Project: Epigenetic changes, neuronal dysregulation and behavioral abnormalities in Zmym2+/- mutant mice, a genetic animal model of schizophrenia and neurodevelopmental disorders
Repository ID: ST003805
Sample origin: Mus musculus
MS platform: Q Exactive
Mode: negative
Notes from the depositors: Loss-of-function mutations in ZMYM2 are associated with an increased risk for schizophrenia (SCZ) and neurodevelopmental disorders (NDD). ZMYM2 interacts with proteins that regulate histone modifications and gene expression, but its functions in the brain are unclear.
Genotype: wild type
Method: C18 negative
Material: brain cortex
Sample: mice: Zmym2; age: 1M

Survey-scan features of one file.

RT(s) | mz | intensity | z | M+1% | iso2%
38 | 620.844 | 4.2e5 | - | - | -
38 | 764.786 | 3.3e5 | - | - | -
38 | 802.782 | 2.5e5 | - | - | -
38 | 718.822 | 2.4e5 | - | - | -
38 | 644.923 | 2.4e5 | - | - | -
38 | 554.855 | 2.4e5 | - | - | -
38 | 836.730 | 2.4e5 | - | - | -
38 | 736.754 | 2.2e6 | 1 | 13 | 40
38 | 682.782 | 1.5e6 | 1 | 12 | 35
38 | 820.716 | 1.4e6 | - | - | -
38 | 582.846 | 1.3e6 | 1 | 10 | 23
38 | 836.690 | 1.2e6 | 1 | 24 | 49
38 | 750.770 | 1.0e6 | 1 | 18 | 30
38 | 782.717 | 7.2e5 | - | - | -
38 | 650.834 | 6.3e5 | 1 | 14 | 21
38 | 414.924 | 6.2e5 | - | - | -
38 | 734.795 | 5.8e5 | - | - | -
38 | 628.810 | 5.4e5 | - | - | -
38 | 330.963 | 5.2e5 | - | - | -
38 | 392.900 | 4.2e5 | - | - | -
38 | 784.716 | 4.0e5 | - | - | -
38 | 560.823 | 3.5e5 | - | - | -
38 | 756.725 | 2.7e5 | - | - | -
38 | 536.788 | 2.5e5 | - | - | -
38 | 514.859 | 2.2e6 | 1 | 11 | 25
38 | 598.820 | 1.8e6 | 1 | 10 | 34
38 | 346.937 | 1.7e6 | 1 | 8 | -
38 | 430.898 | 1.5e6 | - | - | -
38 | 262.976 | 1.3e6 | - | - | -
38 | 698.756 | 1.2e6 | 1 | 13 | 39
38 | 498.885 | 1.1e6 | 1 | 10 | -
38 | 766.744 | 9.6e5 | 1 | 13 | 47
38 | 266.932 | 9.6e5 | - | - | -
38 | 784.676 | 9.2e5 | 1 | 15 | 62
38 | 822.714 | 7.1e5 | 1 | 18 | 26
38 | 528.875 | 6.2e5 | - | - | -
38 | 612.836 | 6.2e5 | - | - | -
38 | 566.872 | 5.8e5 | - | - | -
38 | 376.926 | 5.2e5 | - | - | -
38 | 596.862 | 5.0e5 | - | - | -
